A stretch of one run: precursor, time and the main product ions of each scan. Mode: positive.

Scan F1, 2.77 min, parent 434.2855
415.254; 100%
133.085; 39%
89.060; 38%
432.281; 33%
416.258; 20%
177.112; 20%
221.137; 6%
327.201; 5%
417.262; 4%
265.164; 3%
134.089; 3%
371.228; 3%
434.287; 3%

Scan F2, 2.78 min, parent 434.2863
415.254; 100%
133.085; 37%
89.059; 36%
432.279; 28%
416.258; 22%
177.111; 18%
221.137; 7%
371.227; 5%
417.257; 4%
327.200; 3%
134.089; 3%
265.163; 2%
309.189; 2%

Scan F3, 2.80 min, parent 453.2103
451.215; 100%
453.211; 13%
393.209; 13%

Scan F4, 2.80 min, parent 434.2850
415.254; 100%
133.085; 40%
89.059; 31%
432.279; 28%
416.257; 20%
177.112; 19%
221.139; 7%
417.260; 6%
371.227; 4%
327.198; 3%
265.166; 3%
178.115; 2%

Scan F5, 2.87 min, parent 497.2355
497.236; 100%
495.242; 8%
450.190; 2%
389.387; 2%
106.066; 2%
160.042; 1%
249.117; 1%
115.089; 1%
135.999; 1%
182.920; 1%
279.088; 1%
283.063; 1%
95.083; 1%
155.044; 1%
310.149; 1%
127.036; 1%
477.943; 1%
116.983; 1%
133.084; 1%
175.088; 1%
224.064; 1%
125.061; 1%
208.064; 1%
126.012; 1%
207.055; 1%
214.018; 1%
218.110; 1%
316.108; 1%

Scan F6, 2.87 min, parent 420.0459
420.046; 100%
126.011; 56%
241.039; 41%
139.050; 26%
217.014; 20%
116.984; 13%
213.041; 9%
199.050; 8%
156.022; 8%
118.982; 7%
125.001; 7%
324.073; 7%
381.156; 7%
230.068; 6%
330.076; 6%
386.153; 6%
333.008; 6%
143.071; 5%
160.040; 5%
218.009; 5%
87.057; 5%
219.081; 5%
418.111; 5%
202.069; 5%
127.004; 4%
174.077; 4%
186.824; 4%
332.054; 4%

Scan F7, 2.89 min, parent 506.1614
506.159; 100%
330.126; 71%
504.337; 32%
182.062; 27%
149.071; 17%
331.131; 14%
324.135; 13%
459.277; 10%
150.090; 8%
296.144; 7%
143.083; 6%
133.088; 6%
438.227; 6%
448.213; 5%
120.081; 5%
276.133; 4%
183.068; 4%
297.137; 4%
332.127; 4%
191.083; 4%
89.059; 3%
134.056; 3%
466.209; 3%
471.154; 3%
298.157; 3%
504.211; 3%
117.101; 3%
177.114; 3%

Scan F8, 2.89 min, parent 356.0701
198.032; 100%
169.004; 41%
125.014; 30%
152.026; 27%
200.028; 27%
170.035; 20%
154.023; 16%
141.012; 15%
199.031; 12%
142.024; 7%
159.001; 7%
127.009; 7%
201.046; 6%
153.035; 6%
144.086; 6%
172.036; 5%
94.047; 5%
109.103; 5%
356.065; 5%
309.115; 4%
140.013; 4%
157.100; 4%
207.107; 4%
248.029; 4%
89.057; 4%
115.010; 4%
110.066; 4%
197.988; 4%

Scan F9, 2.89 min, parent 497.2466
495.241; 100%
437.235; 12%

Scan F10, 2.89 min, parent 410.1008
392.093; 100%
160.042; 75%
174.057; 45%
393.095; 28%
348.097; 21%
175.062; 13%
410.101; 12%
330.054; 11%
128.052; 10%
364.171; 10%
394.094; 10%
392.047; 10%
169.045; 10%
105.047; 9%
162.037; 8%
200.145; 8%
334.151; 8%
335.108; 8%
136.090; 8%
192.099; 8%
332.072; 7%
392.398; 7%
125.962; 7%
173.073; 7%
268.043; 7%
283.193; 7%
329.058; 7%
191.083; 6%

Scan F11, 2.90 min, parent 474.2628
459.280; 100%
89.059; 39%
133.085; 37%
177.111; 22%
460.283; 14%
103.038; 6%
221.137; 6%
265.164; 4%
371.227; 3%
415.254; 3%
134.088; 2%
131.070; 2%
87.043; 2%
90.062; 2%

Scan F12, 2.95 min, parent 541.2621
541.262; 100%
539.272; 3%
539.243; 2%
351.232; 1%
231.106; 1%
449.061; 1%
454.122; 1%
539.154; 1%
418.052; 1%
522.742; 1%
382.138; 1%
125.003; 1%
161.020; 1%
194.044; 1%
315.001; 1%
404.654; 1%
126.011; 1%
126.058; 1%
143.075; 1%
435.052; 1%
133.083; 1%
98.058; 1%
174.991; 1%
348.050; 1%
456.717; 1%
465.194; 1%
470.002; 1%
359.171; 1%

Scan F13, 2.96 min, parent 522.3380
503.306; 100%
520.333; 100%
133.085; 33%
89.059; 29%
504.309; 23%
177.112; 18%
221.137; 7%
522.338; 5%
505.312; 5%
265.164; 4%
459.280; 3%
309.191; 3%
415.252; 3%
134.089; 2%

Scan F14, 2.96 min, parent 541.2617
541.262; 100%
539.265; 29%
481.265; 6%
164.077; 1%
507.521; 1%
307.116; 1%
145.981; 1%
181.050; 1%
217.065; 1%
507.017; 1%
189.043; 1%
227.959; 1%
188.068; 1%
443.253; 1%
327.116; 1%
228.106; 1%
241.021; 1%
393.193; 1%
152.067; 1%
271.136; 1%
365.064; 1%
527.278; 1%
177.099; 1%
200.997; 1%
364.135; 1%
470.961; 1%
204.086; 1%
361.100; 1%

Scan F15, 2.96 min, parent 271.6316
249.117; 100%
205.089; 25%
251.078; 21%
161.064; 17%
227.103; 15%
207.055; 15%
183.077; 14%
233.069; 13%
145.018; 11%
196.084; 9%
163.026; 9%
174.074; 8%
189.044; 7%
208.056; 7%
218.095; 7%
139.053; 6%
152.058; 5%
252.080; 5%
157.016; 4%
181.039; 4%
193.039; 4%
259.089; 4%
205.046; 4%
119.975; 3%
215.059; 3%
89.055; 3%
267.263; 3%
160.053; 3%

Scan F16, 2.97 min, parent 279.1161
279.119; 100%
147.039; 42%
120.082; 23%
182.060; 21%
206.059; 17%
204.066; 16%
226.064; 15%
205.016; 14%
89.059; 13%
161.813; 12%
196.088; 11%
138.025; 10%
157.094; 10%
171.125; 10%
205.091; 10%
221.089; 10%
233.058; 10%
235.083; 10%
103.040; 10%
159.048; 10%
224.041; 10%
137.036; 10%
220.025; 9%
242.101; 9%
175.007; 8%
233.987; 8%
178.997; 8%
263.059; 8%

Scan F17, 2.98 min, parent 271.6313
249.118; 100%
207.056; 57%
227.104; 53%
196.085; 37%
163.027; 32%
251.080; 32%
145.015; 27%
218.098; 24%
233.077; 22%
210.060; 22%
161.071; 22%
189.044; 20%
181.040; 17%
139.053; 17%
174.073; 14%
250.120; 12%
205.090; 11%
128.040; 9%
127.023; 9%
252.075; 8%
211.974; 8%
173.106; 7%
188.957; 7%
210.012; 7%
154.029; 6%
240.115; 6%
164.029; 6%
186.995; 6%

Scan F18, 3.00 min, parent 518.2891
503.307; 100%
133.085; 44%
89.058; 29%
177.112; 24%
504.308; 14%
103.038; 11%
221.138; 7%
87.043; 4%
235.117; 4%
131.068; 3%
518.292; 3%
134.088; 3%
327.205; 2%
459.274; 2%
147.065; 2%
415.249; 2%

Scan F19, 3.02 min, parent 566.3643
564.359; 100%
547.332; 71%
133.085; 40%
89.059; 39%
548.335; 18%
177.112; 15%
566.363; 6%
221.136; 4%
549.338; 3%
87.044; 3%
265.164; 3%
131.070; 3%
134.090; 2%

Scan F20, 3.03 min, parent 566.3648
564.360; 100%
547.332; 64%
133.085; 26%
89.059; 21%
548.335; 16%
177.111; 12%
566.364; 6%
221.137; 4%
549.340; 4%
265.164; 3%
309.191; 2%

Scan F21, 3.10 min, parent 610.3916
608.385; 100%
591.359; 45%
133.085; 20%
89.059; 17%
592.361; 14%
177.111; 9%
610.391; 7%
221.138; 3%
593.367; 3%
265.162; 2%

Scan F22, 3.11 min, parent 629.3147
629.315; 100%
627.319; 32%
231.113; 2%
569.307; 2%
315.668; 2%
276.133; 2%
347.094; 2%
474.193; 2%
224.076; 2%
627.414; 2%
141.002; 2%
187.070; 1%
315.164; 1%
427.123; 1%
436.955; 1%
143.081; 1%
536.159; 1%
602.917; 1%
160.044; 1%
110.028; 1%
196.088; 1%
588.389; 1%
125.001; 1%
159.079; 1%
192.089; 1%
307.169; 1%
480.048; 1%
554.215; 1%

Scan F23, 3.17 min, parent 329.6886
89.060; 100%
144.077; 81%
166.087; 54%
133.085; 47%
188.102; 45%
177.109; 14%
210.112; 11%
90.062; 11%
232.139; 7%
300.147; 6%
145.077; 6%
283.177; 6%
168.050; 5%
185.916; 5%
209.059; 5%
107.070; 5%
307.175; 4%
184.051; 4%
153.088; 4%
189.108; 4%
276.154; 4%
149.099; 4%
81.060; 4%
176.958; 4%
197.046; 4%
269.117; 4%
308.052; 4%

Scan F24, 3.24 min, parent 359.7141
89.059; 100%
133.086; 66%
188.102; 52%
144.076; 49%
177.110; 49%
166.090; 48%
351.197; 41%
232.129; 35%
210.116; 31%
337.170; 21%
254.141; 19%
196.085; 18%
207.054; 15%
221.135; 14%
251.077; 12%
134.089; 12%
277.094; 11%
135.095; 11%
352.199; 11%
283.177; 10%
163.024; 9%
218.096; 9%
276.155; 9%
351.703; 8%
175.094; 8%
309.191; 8%
90.062; 7%
227.100; 7%

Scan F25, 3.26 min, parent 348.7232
133.084; 100%
177.111; 72%
89.059; 66%
155.099; 40%
124.080; 35%
102.068; 31%
221.138; 31%
144.077; 20%
175.094; 17%
80.054; 14%
166.088; 11%
111.070; 10%
199.121; 9%
340.217; 9%
146.086; 8%
199.062; 8%
219.119; 8%
177.086; 7%
339.005; 7%
265.164; 7%
340.697; 6%
117.090; 6%
125.001; 6%
321.060; 6%
208.109; 5%
283.183; 5%
102.033; 5%
131.066; 5%

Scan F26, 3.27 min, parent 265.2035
265.203; 100%
244.180; 40%
235.177; 26%
198.155; 10%
245.187; 7%
207.163; 6%
208.162; 4%
243.218; 3%
97.992; 3%
214.112; 3%
205.159; 2%
171.127; 2%
157.998; 2%
253.206; 2%
88.078; 2%
175.109; 2%
214.170; 2%
140.991; 2%
131.090; 2%
128.019; 2%
189.128; 2%
234.192; 2%
244.019; 2%
146.022; 2%
159.908; 2%
181.058; 2%
236.212; 2%
241.084; 2%

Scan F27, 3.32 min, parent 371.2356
133.085; 100%
89.059; 67%
177.111; 54%
80.054; 21%
155.100; 21%
124.080; 16%
90.062; 16%
199.124; 14%
188.101; 12%
221.139; 11%
134.088; 10%
362.224; 10%
166.087; 10%
103.039; 9%
144.075; 8%
369.184; 8%
243.152; 8%
175.090; 8%
151.099; 7%
180.105; 7%
146.093; 6%
362.723; 6%
229.922; 6%
173.082; 6%
178.120; 6%
164.096; 6%
283.172; 5%
217.100; 5%

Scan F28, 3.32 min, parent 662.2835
662.280; 100%
479.247; 30%
175.094; 12%
437.238; 11%
446.036; 9%
207.087; 8%
382.151; 8%
498.168; 6%
571.249; 6%
288.146; 6%
650.130; 6%
305.161; 6%
331.172; 6%
374.133; 6%
186.077; 5%
371.222; 5%
481.097; 5%
570.296; 5%
304.155; 5%
354.196; 5%
474.193; 5%
160.094; 5%
262.130; 5%
363.159; 5%
405.055; 5%
481.252; 5%
134.097; 5%
164.963; 5%

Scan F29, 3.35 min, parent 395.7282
89.059; 100%
166.089; 81%
133.085; 75%
144.077; 57%
210.115; 40%
188.105; 32%
177.111; 29%
175.097; 14%
217.104; 10%
221.137; 10%
134.090; 9%
254.137; 9%
178.112; 8%
90.063; 7%
124.079; 7%
155.097; 6%
117.093; 6%
222.148; 6%
395.725; 5%
243.160; 5%
351.204; 5%
283.173; 5%
375.196; 5%
384.735; 4%
87.046; 4%
200.127; 4%

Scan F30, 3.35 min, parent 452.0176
452.018; 100%
148.955; 48%
126.011; 32%
213.044; 22%
156.020; 14%
241.037; 12%
153.064; 11%
125.001; 10%
294.988; 9%
150.950; 8%
259.045; 7%
248.980; 6%
140.997; 6%
264.099; 5%
133.083; 5%
249.984; 5%
89.057; 5%
273.133; 4%
107.082; 4%
139.085; 3%
115.095; 3%
125.097; 3%
149.958; 3%
202.028; 3%
377.940; 3%
260.039; 3%
290.009; 3%
128.044; 3%

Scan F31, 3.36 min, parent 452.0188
452.018; 100%
148.955; 36%
126.012; 32%
241.039; 10%
213.044; 9%
259.046; 9%
150.950; 8%
248.978; 6%
156.023; 5%
89.061; 5%
450.254; 4%
294.981; 4%
125.004; 4%
450.223; 4%
242.039; 3%
315.130; 3%
105.069; 3%
152.058; 2%
149.955; 2%
301.314; 2%
153.070; 2%
115.009; 2%
170.041; 2%
247.132; 2%
429.156; 2%
350.118; 2%
126.053; 2%
240.991; 2%

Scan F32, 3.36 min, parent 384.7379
89.058; 100%
133.085; 69%
177.112; 59%
155.100; 34%
102.068; 28%
124.081; 25%
80.054; 20%
199.125; 18%
90.062; 12%
221.140; 11%
146.094; 11%
111.073; 8%
131.069; 6%
87.043; 5%
383.120; 5%
239.161; 5%
309.186; 4%
91.075; 4%
133.062; 4%
382.197; 4%
134.093; 4%
196.062; 4%
171.152; 3%
378.089; 3%
142.081; 3%
103.067; 3%
383.174; 3%
164.103; 3%

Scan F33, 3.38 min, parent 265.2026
265.204; 100%
244.180; 36%
235.174; 21%
207.160; 13%
198.158; 6%
215.173; 3%
245.180; 3%
88.075; 3%
256.193; 3%
206.172; 2%
214.167; 2%
112.111; 2%
171.120; 2%
126.091; 2%
253.199; 2%
232.142; 1%
135.122; 1%
258.972; 1%
143.088; 1%
157.102; 1%
153.077; 1%
192.161; 1%
236.180; 1%
198.131; 1%
227.173; 1%
229.120; 1%

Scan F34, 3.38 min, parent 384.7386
89.059; 100%
133.084; 91%
177.111; 52%
221.139; 40%
155.099; 31%
124.080; 27%
102.067; 26%
87.044; 15%
383.116; 15%
199.127; 13%
80.053; 12%
90.064; 11%
146.094; 8%
284.179; 7%
260.112; 7%
283.172; 7%
173.067; 7%
383.175; 6%
174.058; 6%
195.118; 6%
267.168; 6%
205.205; 6%
117.090; 6%
79.924; 5%
136.075; 5%
182.048; 5%
243.152; 5%
265.156; 5%

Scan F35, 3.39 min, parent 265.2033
265.203; 100%
244.181; 33%
235.176; 13%
207.163; 9%
198.154; 5%
245.186; 2%
215.180; 2%
214.174; 2%
88.076; 2%
112.109; 1%
236.176; 1%
205.163; 1%
206.171; 1%
256.205; 1%
258.160; 1%
140.113; 1%
145.102; 1%

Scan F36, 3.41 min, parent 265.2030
265.204; 100%
244.181; 40%
235.176; 30%
207.163; 12%
198.157; 9%
88.075; 7%
214.169; 3%
205.161; 3%
112.114; 2%
256.196; 2%
126.091; 2%
206.173; 2%
140.104; 2%
245.185; 2%
215.171; 2%
154.126; 2%
162.131; 1%
253.195; 1%
169.137; 1%
185.131; 1%
235.143; 1%
90.038; 1%
181.903; 1%
240.174; 1%
247.101; 1%
260.984; 1%
134.105; 1%
143.085; 1%

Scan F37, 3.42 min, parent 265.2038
265.203; 100%
244.180; 26%
235.174; 18%
207.162; 5%
198.157; 4%
256.196; 2%
206.172; 2%
88.075; 2%
245.181; 2%
215.173; 2%
205.167; 2%
112.111; 1%
236.174; 1%
157.104; 1%
126.095; 1%
254.189; 1%
214.171; 1%
253.196; 1%
185.132; 1%
192.143; 1%
216.183; 1%
223.173; 1%
110.093; 1%
147.115; 1%
138.092; 1%
213.168; 1%
157.052; 1%
183.115; 1%

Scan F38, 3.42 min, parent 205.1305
205.129; 100%
178.119; 28%
196.130; 14%
182.050; 6%
126.054; 4%
148.085; 4%
169.961; 3%

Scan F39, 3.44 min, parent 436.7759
133.085; 100%
89.059; 90%
177.112; 60%
435.221; 41%
221.138; 35%
166.091; 33%
155.099; 21%
428.261; 21%
188.103; 17%
144.075; 16%
199.126; 12%
254.143; 9%
102.067; 9%
243.150; 9%
265.163; 9%
210.116; 8%
90.063; 8%
232.132; 5%
134.089; 5%
406.243; 5%
146.093; 5%
175.096; 5%
195.125; 4%
107.070; 4%
371.225; 4%
178.113; 4%
353.218; 4%
117.088; 3%

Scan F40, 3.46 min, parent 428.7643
133.085; 100%
89.058; 92%
177.113; 40%
102.068; 31%
199.125; 29%
221.138; 18%
155.097; 15%
146.094; 15%
134.090; 12%
265.163; 10%
80.054; 10%
200.128; 9%
124.081; 9%
87.043; 9%
111.072; 8%
99.088; 8%
426.212; 8%
90.065; 7%
131.070; 7%
179.129; 6%
377.159; 6%
107.066; 5%
251.147; 5%
115.091; 5%
177.087; 4%
243.153; 4%
220.090; 4%
141.992; 4%

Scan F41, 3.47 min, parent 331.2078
331.210; 100%
301.118; 17%
329.197; 15%
255.114; 14%
205.016; 4%
329.151; 4%
109.945; 3%
182.059; 3%
145.104; 3%
225.104; 3%
329.668; 3%
207.011; 3%
235.068; 3%
242.088; 3%
268.082; 3%
92.070; 3%
93.071; 3%
144.074; 3%
169.055; 3%
210.075; 3%
108.020; 3%
199.123; 3%
109.063; 3%
191.080; 3%
269.126; 2%
165.034; 2%
190.088; 2%
253.147; 2%

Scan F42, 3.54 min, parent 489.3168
133.085; 100%
89.058; 76%
177.112; 55%
483.285; 49%
144.076; 37%
480.800; 36%
166.091; 36%
472.294; 30%
193.048; 22%
232.130; 21%
221.138; 19%
483.781; 15%
487.383; 15%
188.103; 14%
265.168; 13%
210.118; 11%
287.177; 11%
486.229; 10%
124.076; 10%
149.023; 9%
134.090; 9%
175.099; 9%
483.194; 8%
254.136; 8%
475.211; 8%
484.282; 8%
481.303; 8%
103.036; 7%

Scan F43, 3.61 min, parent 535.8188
89.059; 100%
527.305; 84%
133.085; 77%
177.111; 60%
535.822; 51%
527.807; 48%
188.102; 43%
193.048; 42%
243.154; 29%
166.089; 25%
525.328; 24%
221.138; 23%
232.128; 22%
254.144; 19%
210.117; 18%
519.238; 16%
516.820; 16%
524.820; 16%
194.054; 13%
528.310; 13%
276.156; 11%
144.075; 10%
505.299; 10%
102.070; 9%
117.091; 8%
134.088; 8%
298.169; 8%
155.098; 7%

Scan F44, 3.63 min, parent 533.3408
133.085; 100%
89.060; 76%
177.111; 67%
193.047; 59%
103.040; 36%
210.116; 35%
232.128; 34%
525.331; 32%
221.138; 31%
166.092; 27%
527.303; 26%
188.108; 26%
144.074; 23%
519.248; 21%
524.825; 20%
527.803; 20%
254.142; 19%
531.394; 19%
516.321; 17%
147.062; 15%
131.069; 14%
265.173; 14%
276.160; 13%
503.325; 10%
243.151; 10%
312.071; 10%
327.200; 10%
533.347; 10%

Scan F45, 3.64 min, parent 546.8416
133.085; 100%
89.059; 87%
177.109; 55%
545.289; 54%
221.138; 38%
188.104; 26%
232.132; 20%
243.151; 19%
166.092; 19%
144.077; 16%
210.118; 11%
265.170; 11%
87.045; 11%
80.055; 11%
90.064; 9%
254.143; 8%
397.239; 8%
199.127; 8%
155.099; 7%
309.192; 7%
274.177; 7%
178.118; 6%
538.832; 6%
441.273; 5%
177.084; 5%
230.152; 5%
111.077; 5%
421.148; 5%

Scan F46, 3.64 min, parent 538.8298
133.086; 100%
177.112; 62%
89.058; 57%
221.138; 17%
124.080; 15%
87.043; 15%
155.098; 15%
199.125; 13%
193.048; 10%
144.079; 7%
243.148; 6%
168.103; 6%
80.054; 6%
90.062; 6%
254.141; 5%
536.267; 5%
287.176; 5%
309.191; 4%
134.087; 4%
232.131; 4%
265.170; 4%
175.094; 4%
519.246; 4%
520.256; 4%
531.823; 4%
327.208; 4%
528.299; 4%
353.215; 4%

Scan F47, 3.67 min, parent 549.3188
133.085; 100%
89.059; 67%
177.112; 36%
166.089; 29%
144.077; 18%
221.141; 17%
243.155; 16%
254.149; 16%
103.038; 13%
199.124; 13%
546.835; 12%
131.072; 12%
232.124; 11%
186.119; 11%
493.264; 9%
210.121; 9%
223.144; 9%
546.787; 9%
162.104; 8%
253.091; 8%
145.084; 8%
124.082; 8%
147.069; 8%
80.054; 8%
547.324; 8%
391.199; 8%
146.077; 7%
188.101; 7%

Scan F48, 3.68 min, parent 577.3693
571.339; 100%
133.085; 92%
89.059; 75%
177.112; 71%
193.049; 59%
569.356; 44%
568.859; 40%
210.119; 29%
188.100; 26%
221.138; 26%
577.368; 25%
87.043; 23%
563.274; 22%
571.834; 21%
237.075; 16%
124.079; 15%
254.140; 13%
569.854; 13%
232.124; 12%
144.075; 11%
560.340; 11%
276.151; 11%
439.242; 10%
317.702; 10%
575.302; 10%
149.026; 9%
525.317; 9%
546.848; 9%

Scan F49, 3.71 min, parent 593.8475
133.085; 100%
89.060; 99%
177.112; 56%
276.155; 22%
166.091; 20%
87.043; 19%
188.104; 17%
232.125; 15%
593.849; 12%
265.161; 11%
134.089; 11%
221.137; 10%
590.855; 10%
155.099; 10%
397.238; 9%
210.116; 9%
298.178; 8%
178.116; 8%
124.081; 8%
117.093; 7%
90.064; 7%
175.095; 7%
591.374; 6%
222.138; 6%
590.306; 6%
243.148; 6%
144.079; 6%
80.054; 6%

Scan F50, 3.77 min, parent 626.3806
623.029; 100%
133.085; 42%
177.113; 33%
89.059; 32%
221.137; 27%
624.035; 26%
623.873; 17%
199.125; 16%
624.374; 14%
243.151; 9%
615.357; 8%
265.163; 7%
155.098; 7%
622.026; 7%
124.081; 7%
87.044; 6%
276.156; 6%
615.858; 6%
624.879; 5%
175.094; 4%
287.175; 4%
541.012; 4%
117.091; 4%
624.330; 4%
247.934; 4%
332.957; 3%
144.076; 3%
245.936; 3%

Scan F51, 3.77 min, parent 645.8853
645.883; 100%
133.085; 79%
89.059; 69%
643.411; 52%
637.369; 44%
634.895; 39%
643.908; 39%
637.875; 33%
177.112; 28%
635.389; 27%
232.131; 25%
644.018; 22%
144.078; 17%
221.137; 17%
166.090; 16%
638.371; 15%
612.883; 14%
254.139; 12%
635.893; 12%
638.878; 11%
210.116; 11%
102.069; 8%
265.166; 8%
638.837; 8%
643.262; 8%
193.054; 7%
635.331; 7%
155.097; 7%

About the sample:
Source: Homo sapiens
Instrument: maXis impact HD
Sample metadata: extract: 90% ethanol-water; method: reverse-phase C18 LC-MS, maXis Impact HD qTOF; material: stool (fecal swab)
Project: American Gut Phase 1 - Metabolomics
Accession: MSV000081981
